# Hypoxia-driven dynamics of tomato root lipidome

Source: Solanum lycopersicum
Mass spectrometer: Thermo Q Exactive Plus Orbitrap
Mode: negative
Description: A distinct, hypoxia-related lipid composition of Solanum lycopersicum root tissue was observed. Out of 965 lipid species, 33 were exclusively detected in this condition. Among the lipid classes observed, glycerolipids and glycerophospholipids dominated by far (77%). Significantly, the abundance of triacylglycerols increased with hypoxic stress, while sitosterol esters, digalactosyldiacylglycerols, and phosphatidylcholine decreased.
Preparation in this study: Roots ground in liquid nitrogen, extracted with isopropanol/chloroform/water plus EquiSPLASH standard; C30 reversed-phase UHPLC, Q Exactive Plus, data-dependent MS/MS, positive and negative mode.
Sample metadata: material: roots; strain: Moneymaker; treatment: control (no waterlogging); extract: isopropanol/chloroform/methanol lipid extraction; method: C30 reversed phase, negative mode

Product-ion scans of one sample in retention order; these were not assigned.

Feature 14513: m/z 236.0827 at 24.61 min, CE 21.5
87.924|77
91.930|183
103.919|335
107.925|79
135.994|86
142.018|54
160.885|80
162.893|62
174.009|304
176.024|819
178.040|999
190.928|65
194.035|63
203.865|57
203.940|103
204.940|224
236.083|242

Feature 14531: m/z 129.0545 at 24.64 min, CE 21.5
70.059|501
70.064|999
85.028|598
99.924|224
123.141|144
129.055|295

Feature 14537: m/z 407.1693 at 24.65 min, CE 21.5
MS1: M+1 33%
66.071|55
67.001|54
68.994|74
69.946|58
94.049|64
112.984|999
209.184|60

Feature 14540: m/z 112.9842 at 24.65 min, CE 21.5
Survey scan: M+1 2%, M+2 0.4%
68.994|999
112.984|97

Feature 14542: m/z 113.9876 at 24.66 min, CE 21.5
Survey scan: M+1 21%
57.033|35
59.049|48
68.994|999
69.998|913
97.930|80
113.988|201

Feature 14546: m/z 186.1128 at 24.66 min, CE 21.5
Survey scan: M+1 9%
52.999|19
74.896|20
125.096|618
127.888|31
139.888|41
141.904|58
142.095|23
142.897|130
158.892|187
186.113|999

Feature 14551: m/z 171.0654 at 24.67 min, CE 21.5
71.000|154
71.004|364
85.025|89
99.080|82
109.065|170
127.075|999
127.112|157
130.111|94
171.066|531

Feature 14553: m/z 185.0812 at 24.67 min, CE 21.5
59.012|60
97.064|66
108.966|63
123.080|55
123.151|50
125.096|172
127.888|102
138.890|123
139.888|168
140.899|559
141.091|660
141.904|57
156.894|999
185.081|553

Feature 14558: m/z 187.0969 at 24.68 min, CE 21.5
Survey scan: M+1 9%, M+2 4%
99.924|19
125.096|466
126.099|25
142.897|67
143.069|16
143.898|109
158.892|101
159.893|143
169.087|17
187.097|999

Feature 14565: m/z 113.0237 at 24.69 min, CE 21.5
68.994|999

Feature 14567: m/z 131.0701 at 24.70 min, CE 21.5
57.033|124
59.012|147
62.997|132
72.107|125
85.064|464
87.044|999
99.924|384
109.110|135
113.925|679
131.070|820

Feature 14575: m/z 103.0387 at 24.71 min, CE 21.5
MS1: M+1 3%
57.033|999
59.049|206
64.915|57
81.915|59
103.039|209

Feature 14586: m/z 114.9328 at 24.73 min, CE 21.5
53.923|80
58.968|71
68.994|999
69.060|70
71.012|84
97.930|102
99.924|600
114.933|896

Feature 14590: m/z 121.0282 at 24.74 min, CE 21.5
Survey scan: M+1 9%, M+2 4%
70.839|131
73.209|24
94.028|79
119.177|26
121.028|999

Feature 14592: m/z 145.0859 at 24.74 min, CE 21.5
83.049|482
99.080|195
99.924|76
100.932|379
101.059|544
101.932|82
115.919|999
116.919|135
145.086|345

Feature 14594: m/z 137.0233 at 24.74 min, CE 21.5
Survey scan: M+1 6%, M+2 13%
93.033|833
113.051|118
123.954|120
137.023|999

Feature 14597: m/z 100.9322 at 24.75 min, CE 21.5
99.924|347
100.924|393
100.932|999
100.944|213
100.966|103
101.023|38

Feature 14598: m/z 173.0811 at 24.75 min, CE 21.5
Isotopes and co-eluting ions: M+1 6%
59.012|44
111.080|627
116.927|28
129.055|30
129.091|56
129.878|32
145.034|30
173.081|999

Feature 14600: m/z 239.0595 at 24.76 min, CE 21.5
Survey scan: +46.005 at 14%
195.138|108
223.028|999
223.051|34
224.029|42

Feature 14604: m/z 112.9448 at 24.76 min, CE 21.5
68.994|999

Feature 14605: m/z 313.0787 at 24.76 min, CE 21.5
75.007|649
91.021|999
255.233|110
268.841|34
297.046|42

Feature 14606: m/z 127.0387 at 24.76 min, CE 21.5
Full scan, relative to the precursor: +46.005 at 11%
69.916|999
80.079|88
83.049|295

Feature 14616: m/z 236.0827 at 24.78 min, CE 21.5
55.056|53
61.028|52
91.930|257
103.919|162
107.925|119
135.992|106
145.929|59
171.092|51
174.009|236
176.025|796
176.795|52
178.040|999
203.941|72
204.940|77
236.085|316

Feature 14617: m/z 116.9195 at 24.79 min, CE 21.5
71.049|66
73.028|714
99.007|86
99.924|999
100.925|99

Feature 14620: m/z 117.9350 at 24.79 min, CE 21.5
99.924|999
100.925|125

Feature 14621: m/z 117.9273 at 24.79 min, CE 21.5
58.893|35
99.924|619
100.925|78
117.927|999

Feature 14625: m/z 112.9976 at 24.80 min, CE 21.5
68.994|999

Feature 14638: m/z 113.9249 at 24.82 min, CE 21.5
59.049|48
68.994|999
69.998|818
71.069|120
97.930|38
113.925|332

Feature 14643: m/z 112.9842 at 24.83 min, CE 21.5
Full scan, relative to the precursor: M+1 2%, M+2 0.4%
68.994|999
112.984|99

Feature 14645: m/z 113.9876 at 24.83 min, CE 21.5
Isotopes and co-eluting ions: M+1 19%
59.049|34
68.994|999
69.998|855
97.930|60
113.988|168

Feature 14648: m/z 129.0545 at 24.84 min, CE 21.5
69.040|999
69.946|35
73.900|36
85.028|189
107.888|44
129.055|51

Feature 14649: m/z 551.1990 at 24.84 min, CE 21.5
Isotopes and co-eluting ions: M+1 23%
68.994|97
112.984|999

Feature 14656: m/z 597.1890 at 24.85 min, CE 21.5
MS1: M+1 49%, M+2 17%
58.901|31
88.011|35
100.932|170
112.984|102
115.919|405
158.974|999
185.180|33
385.938|36
413.459|38
438.251|35

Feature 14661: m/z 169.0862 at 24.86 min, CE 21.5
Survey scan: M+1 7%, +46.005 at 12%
69.033|37
71.049|80
83.049|39
97.064|57
125.060|66
125.096|999
169.086|373

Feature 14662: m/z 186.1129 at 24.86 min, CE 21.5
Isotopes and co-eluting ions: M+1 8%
75.087|17
125.096|550
127.888|30
139.888|54
140.887|18
141.904|40
142.094|35
142.897|99
158.892|187
186.113|999

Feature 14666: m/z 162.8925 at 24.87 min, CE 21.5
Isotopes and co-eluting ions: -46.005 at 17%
118.992|73
119.049|62
162.893|999

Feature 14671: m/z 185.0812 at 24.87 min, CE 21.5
59.012|51
84.939|44
116.927|50
123.080|63
125.096|216
127.888|80
138.888|99
139.888|142
140.899|600
141.091|604
141.904|69
156.894|999
167.070|59
185.081|408

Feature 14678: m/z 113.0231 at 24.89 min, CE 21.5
68.994|999

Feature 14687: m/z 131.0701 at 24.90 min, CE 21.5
53.028|150
78.106|149
85.064|393
87.044|999
99.924|507
113.925|935
131.070|857

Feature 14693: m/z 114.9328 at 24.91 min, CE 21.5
68.994|636
69.997|51
71.048|41
87.094|23
97.930|126
99.924|595
114.933|999

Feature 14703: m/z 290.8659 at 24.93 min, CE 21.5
52.078|39
103.885|37
112.984|42
156.812|48
164.888|99
177.001|44
258.876|999
290.866|61

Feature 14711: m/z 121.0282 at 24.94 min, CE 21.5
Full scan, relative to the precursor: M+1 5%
70.814|132
94.028|66
121.028|999

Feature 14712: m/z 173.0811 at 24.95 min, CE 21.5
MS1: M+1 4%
59.012|53
70.911|52
70.916|108
80.990|24
99.924|49
100.933|24
111.080|559
115.919|27
116.927|52
127.111|34
128.880|34
129.054|25
129.091|58
129.878|292
145.086|28
156.894|42
173.081|999

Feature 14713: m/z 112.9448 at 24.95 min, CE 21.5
68.994|999

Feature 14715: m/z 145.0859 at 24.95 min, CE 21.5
83.049|91
99.080|61
99.924|47
100.932|384
101.059|102
101.932|41
115.919|999
116.919|91
116.927|35
145.086|67

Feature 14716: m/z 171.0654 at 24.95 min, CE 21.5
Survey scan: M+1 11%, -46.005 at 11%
83.048|81
109.064|101
111.080|105
112.984|109
119.059|96
127.075|999
127.111|134
171.065|567

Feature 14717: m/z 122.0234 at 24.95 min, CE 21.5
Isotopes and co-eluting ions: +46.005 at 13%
59.218|56
59.415|61
70.607|130
70.611|275
94.028|338
122.023|999

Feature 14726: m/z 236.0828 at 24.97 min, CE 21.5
69.973|307
69.977|241
91.930|274
103.919|234
107.925|78
112.984|71
145.930|132
160.884|65
162.892|67
174.008|293
176.024|822
176.923|50
178.040|999
189.990|48
190.927|116
203.940|211
204.940|205
236.083|250

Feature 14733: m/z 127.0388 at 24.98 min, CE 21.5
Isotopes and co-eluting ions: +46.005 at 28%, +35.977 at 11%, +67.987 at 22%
81.033|343
83.049|999
127.039|433

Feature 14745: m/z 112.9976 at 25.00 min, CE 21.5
68.994|999

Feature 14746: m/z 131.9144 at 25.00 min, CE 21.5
99.924|71
100.932|55
115.919|999

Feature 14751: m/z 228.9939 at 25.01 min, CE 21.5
111.114|115
112.984|413
117.981|102
182.987|750
184.039|107
196.915|999
211.133|132

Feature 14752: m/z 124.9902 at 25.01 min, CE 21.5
50.050|129
63.067|160
96.959|999
124.990|937

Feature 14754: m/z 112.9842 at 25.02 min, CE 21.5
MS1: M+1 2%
68.994|999
112.984|98

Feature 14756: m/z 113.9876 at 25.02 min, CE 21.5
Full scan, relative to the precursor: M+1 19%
59.049|42
68.994|999
69.998|949
70.062|153
97.930|72
113.988|218

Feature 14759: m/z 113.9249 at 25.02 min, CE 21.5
59.049|42
68.994|999
69.998|879
97.930|69
113.925|492

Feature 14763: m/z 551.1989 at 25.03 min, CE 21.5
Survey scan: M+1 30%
68.994|91
112.984|999

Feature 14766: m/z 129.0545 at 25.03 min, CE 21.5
61.025|228
85.028|999
99.924|406
101.023|335
129.055|350

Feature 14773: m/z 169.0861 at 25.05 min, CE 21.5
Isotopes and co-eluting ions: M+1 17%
69.033|35
70.968|159
71.049|76
97.064|50
125.060|70
125.096|999
141.091|42
169.086|460

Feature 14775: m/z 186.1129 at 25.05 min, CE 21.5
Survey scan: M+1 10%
66.901|27
97.913|27
99.924|20
125.096|608
127.888|37
139.888|28
141.904|53
142.094|28
142.897|166
158.892|224
186.113|999
